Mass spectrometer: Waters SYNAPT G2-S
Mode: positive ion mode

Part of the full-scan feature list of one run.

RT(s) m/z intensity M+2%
62 168.030 1.4e3 -
62 197.006 1.2e3 -
62 291.164 1.2e3 -
62 311.073 1.2e3 -
62 163.087 1.0e3 -
62 313.084 1.0e3 -
62 145.967 8.4e2 -
62 111.008 7.6e2 -
62 276.123 3.5e2 -
66 367.064 2.6e3 -
66 230.103 2.3e3 -
66 211.108 1.5e3 -
66 236.017 1.0e3 -
66 170.996 5.0e2 -
66 375.187 4.4e2 -
66 121.077 3.5e2 -
71 306.003 3.2e3 -
71 116.108 2.5e3 -
71 268.971 2.0e3 -
71 280.092 9.8e2 -
71 186.149 5.1e2 -
71 311.123 3.1e2 -
74 274.104 2.3e3 -
74 253.117 2.2e3 -
74 222.038 1.3e3 -
74 281.075 1.1e3 -
74 182.045 1.0e3 -
74 274.165 9.1e2 -
74 269.162 4.7e2 -
74 151.051 4.2e2 -
74 332.100 4.0e2 -
79 300.109 2.3e3 -
79 169.048 1.2e3 -
79 273.059 1.0e3 -
79 125.986 5.1e2 -
79 310.128 4.7e2 -
79 144.993 4.7e2 -
79 223.082 3.4e2 -
82 196.097 3.1e3 -
82 156.139 2.6e3 -
82 136.932 2.5e3 -
82 379.086 2.5e3 -
82 104.071 2.0e3 -
82 185.043 1.7e3 -
82 185.093 1.4e3 -
82 300.051 8.9e2 -
82 244.059 4.4e2 -
87 218.082 3.5e3 -
87 334.112 2.5e3 -
87 187.058 2.5e3 -
87 143.082 1.7e3 -
87 190.017 1.6e3 -
87 108.045 1.4e3 -
87 261.098 1.3e3 -
87 339.094 8.8e2 -
87 166.123 4.3e2 -
87 236.941 3.4e2 -
90 365.045 2.8e3 -
90 359.037 2.2e3 -
90 243.074 1.5e3 -
90 148.040 1.2e3 -
90 187.108 1.2e3 -
90 140.082 1.1e3 -
90 167.088 1.0e3 -
90 151.923 6.7e2 -
90 219.049 4.9e2 -
90 153.912 4.9e2 -
90 281.020 4.1e2 -
90 223.908 3.6e2 -
94 158.060 3.3e3 -
94 232.064 3.2e3 -
94 157.076 3.1e3 -
94 251.137 2.5e3 -
94 279.094 2.5e3 -
94 155.082 2.0e3 -
94 222.079 1.7e3 -
94 423.089 1.4e3 -
94 113.964 1.2e3 -
94 195.912 1.1e3 -
94 182.997 8.1e2 -
94 186.057 7.7e2 -
94 126.972 5.3e2 -
99 281.969 3.5e3 -
99 150.030 3.5e3 -
99 293.074 3.0e3 -
99 289.090 1.6e3 -
99 137.988 1.3e3 -
99 215.102 1.0e3 -
99 413.267 8.4e2 -
99 224.094 5.0e2 -
99 459.136 4.4e2 -
102 223.108 3.4e3 -
102 339.069 3.2e3 -
102 136.050 7.6e2 -
107 210.076 3.3e3 -
107 181.049 3.3e3 -
107 128.046 3.1e3 -
107 377.141 3.0e3 -
107 213.074 2.6e3 -
110 182.118 3.5e3 -
110 178.123 3.5e3 -
110 201.074 3.4e3 -
110 224.092 3.2e3 -
110 209.092 3.2e3 -
110 291.095 3.1e3 -
110 178.087 3.0e3 -
110 140.071 2.9e3 -
110 237.088 2.7e3 -
110 226.069 2.7e3 -
110 125.072 2.6e3 -
110 163.087 2.6e3 -
110 253.068 2.3e3 -
110 230.082 2.1e3 -
110 100.076 1.9e3 -
110 244.063 1.5e3 -
115 274.093 3.4e3 -
115 243.084 3.3e3 -
115 208.097 3.2e3 -
115 337.090 3.2e3 -
115 204.087 3.1e3 -
115 378.081 2.6e3 -
115 135.044 2.6e3 -
115 241.069 2.6e3 -
115 292.101 2.2e3 -
115 288.088 1.9e3 -
115 112.039 1.7e3 -
115 162.023 1.7e3 -
115 307.166 1.7e3 -
115 162.092 1.2e3 -
119 367.101 3.4e3 -
119 229.069 3.3e3 -
119 218.081 3.3e3 -
119 234.076 3.2e3 -
119 244.097 3.2e3 -
119 154.087 3.2e3 -
119 222.113 3.2e3 -
119 292.120 3.0e3 -
119 206.118 2.4e3 -
119 249.123 2.4e3 -
119 262.107 2.2e3 -
119 179.082 2.0e3 -
119 168.103 1.6e3 -
119 408.129 1.6e3 -
122 183.113 3.3e3 -
122 257.100 3.2e3 -
122 141.056 2.9e3 -
122 155.071 2.8e3 -
122 125.060 2.6e3 -
122 252.124 2.6e3 -
122 260.092 2.5e3 -
122 280.117 2.2e3 -
122 232.097 2.2e3 -
122 145.065 2.1e3 -
122 233.128 2.1e3 -
122 417.135 2.0e3 -
122 183.065 2.0e3 -
122 208.134 1.9e3 -
122 236.129 1.9e3 -
122 264.124 1.6e3 -
122 342.118 1.6e3 -
122 306.135 1.4e3 -
122 254.139 1.2e3 -
127 441.173 3.2e3 -
127 422.145 3.2e3 -
127 236.091 3.0e3 -
127 221.127 2.8e3 -
127 234.113 2.5e3 -
127 396.129 2.3e3 -
127 246.113 2.2e3 -
127 278.103 2.1e3 -
127 218.118 1.7e3 -
127 276.123 1.5e3 -
131 409.110 3.5e3 -
131 293.114 3.4e3 -
131 357.116 3.4e3 -
131 311.146 3.3e3 -
131 181.086 2.7e3 -
131 135.081 2.3e3 -
131 204.102 2.2e3 -
131 121.065 1.8e3 -
131 286.109 1.7e3 -
131 420.130 1.7e3 -
131 205.049 1.5e3 -
131 239.140 1.5e3 -
131 149.071 1.4e3 -
136 325.127 3.5e3 -
136 343.138 3.4e3 -
136 313.125 3.4e3 -
136 209.080 3.3e3 -
136 285.129 2.9e3 -
136 205.123 2.9e3 -
136 359.132 2.5e3 -
136 429.173 2.4e3 -
136 211.095 2.3e3 -
136 151.112 1.8e3 -
136 119.050 1.7e3 -
136 304.118 1.6e3 -
139 158.061 3.3e3 -
139 202.086 2.6e3 -
144 186.055 3.5e3 -
